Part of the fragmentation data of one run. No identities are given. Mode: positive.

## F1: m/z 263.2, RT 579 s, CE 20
{"ms2": [[90.1, 15], [132.1, 100], [133.1, 5]]}

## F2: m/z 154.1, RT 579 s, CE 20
{"ms2": [[97.1, 100]]}

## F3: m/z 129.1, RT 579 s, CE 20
{"ms2": [[68.1, 21], [83.1, 15], [86.1, 30], [86.1, 2], [87.1, 7], [87.1, 2], [90.1, 100], [114.1, 4], [115.1, 2], [129.1, 3]]}

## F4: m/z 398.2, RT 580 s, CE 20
{"ms2": [[132.1, 100], [267.2, 13]]}

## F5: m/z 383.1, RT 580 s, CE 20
{"ms2": [[203.1, 100], [204.1, 9]]}

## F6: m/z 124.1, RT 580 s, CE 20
{"ms2": [[122.1, 100]]}

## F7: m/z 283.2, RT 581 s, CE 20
{"ms2": [[136.1, 91], [154.1, 100]]}

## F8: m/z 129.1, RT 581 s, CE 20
{"ms2": [[68.1, 19], [72.1, 2], [83.1, 37], [86.1, 27], [87.1, 7], [87.1, 2], [90.1, 100], [114.1, 4], [115.1, 3], [129.1, 6]]}

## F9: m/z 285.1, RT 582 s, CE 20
{"ms2": [[85.0, 100], [132.1, 76], [136.1, 53], [154.1, 55]]}

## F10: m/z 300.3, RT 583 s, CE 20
{"ms2": [[132.1, 38], [140.1, 31], [298.4, 100], [300.2, 29], [300.3, 75]]}

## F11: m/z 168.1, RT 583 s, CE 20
{"ms2": [[95.1, 100], [97.1, 36]]}

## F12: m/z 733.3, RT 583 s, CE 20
{"ms2": [[184.1, 55], [733.3, 100]]}

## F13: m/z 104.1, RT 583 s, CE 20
{"ms2": [[104.1, 100]]}

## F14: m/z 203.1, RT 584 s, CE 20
{"ms2": [[85.0, 100], [101.0, 9], [118.1, 11], [119.0, 6], [123.1, 8], [145.1, 9], [146.1, 11], [188.1, 12]]}

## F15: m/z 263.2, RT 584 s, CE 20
{"ms2": [[90.1, 15], [101.0, 3], [119.0, 4], [132.1, 100], [133.1, 7], [143.0, 3], [159.1, 3], [161.0, 4]]}

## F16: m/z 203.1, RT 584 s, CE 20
{"ms2": [[85.0, 100], [101.0, 11], [118.1, 6], [119.0, 11], [123.1, 13], [145.1, 9], [146.1, 13], [151.1, 6], [188.1, 10]]}

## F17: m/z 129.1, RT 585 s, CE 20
{"ms2": [[66.0, 3], [68.1, 22], [72.1, 2], [83.1, 100], [84.1, 5], [86.1, 31], [87.1, 3], [90.1, 99], [114.1, 3], [129.1, 15]]}

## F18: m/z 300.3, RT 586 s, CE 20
{"ms2": [[72.1, 32], [118.1, 49], [140.1, 38], [298.4, 48], [300.3, 100]]}

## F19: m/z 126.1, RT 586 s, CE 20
{"ms2": [[69.0, 3], [81.0, 4], [83.1, 100], [126.1, 17]]}

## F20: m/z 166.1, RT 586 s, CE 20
{"ms2": [[74.0, 100], [75.0, 13], [95.1, 15], [102.1, 12], [120.1, 11], [149.0, 12]]}

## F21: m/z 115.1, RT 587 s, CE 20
{"ms2": [[70.1, 100], [72.1, 19]]}

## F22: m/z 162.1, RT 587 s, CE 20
{"ms2": [[85.0, 25], [102.1, 27], [103.0, 48], [162.1, 100]]}

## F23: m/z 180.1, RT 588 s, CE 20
{"ms2": [[69.0, 54], [81.0, 31], [85.0, 100], [90.1, 91], [97.0, 38], [127.0, 35], [136.1, 28]]}

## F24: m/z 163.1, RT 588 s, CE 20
{"ms2": [[74.0, 100], [85.0, 53], [102.1, 19], [102.1, 45], [103.0, 90], [163.1, 17]]}

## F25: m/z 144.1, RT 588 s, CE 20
{"ms2": [[69.0, 68], [85.0, 100], [97.0, 46], [144.1, 37]]}

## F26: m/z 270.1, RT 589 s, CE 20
{"ms2": [[90.1, 100], [91.1, 4]]}

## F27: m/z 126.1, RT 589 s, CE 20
{"ms2": [[83.1, 100], [126.1, 39]]}

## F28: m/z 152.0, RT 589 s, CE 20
{"ms2": [[88.0, 100]]}

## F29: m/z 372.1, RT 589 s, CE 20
{"ms2": [[192.1, 100], [282.1, 49]]}

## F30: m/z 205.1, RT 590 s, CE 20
{"ms2": [[81.1, 24], [85.0, 100], [95.1, 78], [118.1, 28], [123.1, 100], [146.1, 29], [151.1, 52], [169.1, 28], [188.1, 28]]}

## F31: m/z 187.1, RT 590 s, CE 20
{"ms2": [[84.1, 93], [123.1, 100]]}

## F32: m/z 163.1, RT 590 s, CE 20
{"ms2": [[74.0, 100], [85.0, 65], [102.1, 19], [102.1, 44], [103.0, 72]]}

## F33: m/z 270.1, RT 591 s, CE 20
{"ms2": [[90.1, 100], [91.1, 3]]}

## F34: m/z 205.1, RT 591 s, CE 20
{"ms2": [[79.1, 19], [81.1, 22], [85.0, 100], [95.1, 48], [118.1, 20], [123.1, 86], [146.1, 19], [151.1, 24], [169.1, 23]]}

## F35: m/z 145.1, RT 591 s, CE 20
{"ms2": [[69.0, 67], [85.0, 100], [97.0, 49]]}

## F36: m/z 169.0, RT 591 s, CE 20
{"ms2": [[74.0, 19], [95.1, 20], [96.0, 23], [124.1, 37], [126.0, 20], [141.0, 29], [152.0, 23], [169.0, 100]]}

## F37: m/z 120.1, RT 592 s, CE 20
{"ms2": [[74.1, 100], [118.1, 52]]}

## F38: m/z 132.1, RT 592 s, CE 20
{"ms2": [[68.1, 54], [70.1, 30], [71.1, 18], [86.1, 100], [86.1, 9], [88.1, 10], [90.1, 44], [132.1, 30], [132.1, 19]]}

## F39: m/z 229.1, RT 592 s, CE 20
{"ms2": [[70.1, 100], [132.1, 12], [229.1, 24]]}

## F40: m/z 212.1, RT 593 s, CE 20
{"ms2": [[72.1, 17], [90.1, 21], [123.0, 14], [197.1, 13], [212.1, 100]]}

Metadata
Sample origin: Homo sapiens
Mass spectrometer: Bruker Impact II QqTOF
Preparation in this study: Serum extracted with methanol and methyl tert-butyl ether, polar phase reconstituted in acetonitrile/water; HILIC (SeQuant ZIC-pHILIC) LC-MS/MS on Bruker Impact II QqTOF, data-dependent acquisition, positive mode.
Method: HILIC; SeQuant ZIC-pHILIC Column; Bruker Impact II QqTOF
Clinical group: compensated NAFLD-related cirrhosis
Material: serum
Sample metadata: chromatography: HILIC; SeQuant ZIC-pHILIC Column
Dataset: Cirrhosis-related metabolomics study
